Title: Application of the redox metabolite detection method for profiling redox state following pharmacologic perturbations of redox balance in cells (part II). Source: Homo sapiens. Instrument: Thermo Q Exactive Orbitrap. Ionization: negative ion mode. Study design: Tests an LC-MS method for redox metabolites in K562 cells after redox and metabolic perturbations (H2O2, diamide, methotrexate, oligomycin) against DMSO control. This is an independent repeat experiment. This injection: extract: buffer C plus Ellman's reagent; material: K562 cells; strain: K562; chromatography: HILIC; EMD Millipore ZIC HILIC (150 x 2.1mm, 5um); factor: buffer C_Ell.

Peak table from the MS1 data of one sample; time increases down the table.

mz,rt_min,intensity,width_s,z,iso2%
259.948,2.13,1.2e5,7,-,-
143.916,2.13,1.1e5,15,-,-
243.974,2.13,1.0e5,6,-,-
224.039,2.13,9.2e4,6,-,-
277.018,2.13,9.1e4,5,-,-
173.118,2.13,8.8e4,15,-,-
521.994,2.13,7.7e4,9,-,-
226.181,2.13,7.5e4,6,-,-
762.553,2.13,7.3e4,11,-,-
285.207,2.13,7.1e4,5,-,-
828.579,2.13,6.2e4,9,-,-
225.008,2.13,6.1e4,9,-,-
248.973,2.13,6.1e4,11,-,-
277.156,2.13,5.9e4,4,-,-
236.106,2.13,5.8e4,6,-,-
289.932,2.15,1.1e5,7,-,-
155.000,2.17,2.0e5,9,-,-
159.103,2.17,1.5e5,13,-,-
517.989,2.17,1.5e5,9,-,-
239.060,2.17,1.3e5,13,-,-
281.060,2.17,9.3e4,12,-,-
243.172,2.17,9.3e4,9,-,-
260.493,2.17,7.5e4,10,-,-
263.628,2.17,7.3e4,6,-,-
378.242,2.17,7.1e4,12,-,-
123.999,2.17,6.4e4,9,-,-
371.067,2.17,6.3e4,19,-,-
130.051,2.17,6.3e4,11,-,-
261.492,2.17,6.1e4,9,-,-
295.898,2.19,3.5e5,7,-,-
297.896,2.19,1.1e5,7,-,-
238.067,2.19,1.0e5,9,-,-
228.161,2.19,7.8e4,6,-,-
513.995,2.19,5.9e4,9,-,-
171.103,2.20,5.9e5,19,-,-
268.065,2.20,4.6e5,7,1,-
289.923,2.20,2.9e5,5,-,-
238.128,2.20,1.9e5,19,-,-
795.563,2.20,1.7e5,26,-,-
874.624,2.20,1.6e5,45,1,-
349.087,2.20,1.5e5,9,1,-
215.083,2.20,1.3e5,11,-,-
832.611,2.20,1.1e5,17,-,-
231.124,2.20,1.0e5,6,-,-
293.918,2.20,1.0e5,5,-,-
127.077,2.20,9.5e4,15,-,-
110.991,2.20,8.4e4,9,-,-
269.140,2.20,7.8e4,6,-,-
291.108,2.20,6.7e4,8,-,-
291.921,2.22,2.9e5,7,-,-
318.986,2.22,1.2e5,6,-,-
561.971,2.22,1.1e5,7,1,-
247.931,2.22,8.4e4,6,-,-
487.650,2.22,5.6e4,9,2,-
350.119,2.24,8.5e5,4,1,-
245.130,2.24,7.5e5,5,1,-
174.056,2.24,4.0e5,13,-,-
464.302,2.24,4.0e5,5,1,-
203.558,2.24,3.8e5,6,-,-
207.012,2.24,3.6e5,9,-,-
254.698,2.24,3.1e5,11,3,-
372.157,2.24,2.8e5,7,1,-
236.039,2.24,2.0e5,4,-,-
557.082,2.24,1.7e5,5,1,-
263.577,2.24,1.6e5,4,-,-
408.125,2.24,1.6e5,5,-,-
272.141,2.24,1.6e5,5,-,-
866.562,2.24,1.6e5,17,-,-
179.035,2.24,1.6e5,9,-,-
429.629,2.24,1.5e5,10,2,-
529.165,2.24,1.5e5,3,-,-
154.088,2.24,1.5e5,13,-,-
381.125,2.24,1.5e5,5,-,-
183.103,2.24,1.2e5,15,-,-
344.036,2.24,1.0e5,11,-,-
273.171,2.24,1.0e5,11,-,-
873.675,2.24,9.2e4,15,-,-
574.109,2.24,8.6e4,3,-,-
319.119,2.24,8.4e4,5,-,-
240.584,2.24,7.6e4,6,-,-
730.543,2.24,6.8e4,11,-,-
349.203,2.24,6.7e4,9,-,-
361.224,2.24,6.7e4,4,-,-
464.186,2.24,6.7e4,4,-,-
319.916,2.24,6.4e4,5,-,-
302.991,2.24,6.0e4,10,-,-
237.134,2.24,5.9e4,4,-,-
549.150,2.24,5.9e4,5,-,-
301.158,2.24,5.7e4,9,-,-
462.287,2.24,5.7e4,6,-,-
260.114,2.26,1.2e5,5,-,-
241.145,2.26,1.0e5,9,-,-
548.148,2.26,9.5e4,6,-,-
309.102,2.26,8.8e4,9,-,-
385.210,2.26,6.9e4,4,-,-
127.985,2.28,9.0e5,6,-,-
452.096,2.28,5.2e5,8,1,3
236.093,2.28,4.5e5,9,-,-
717.531,2.28,1.5e5,17,-,-
184.098,2.28,8.8e4,19,-,-
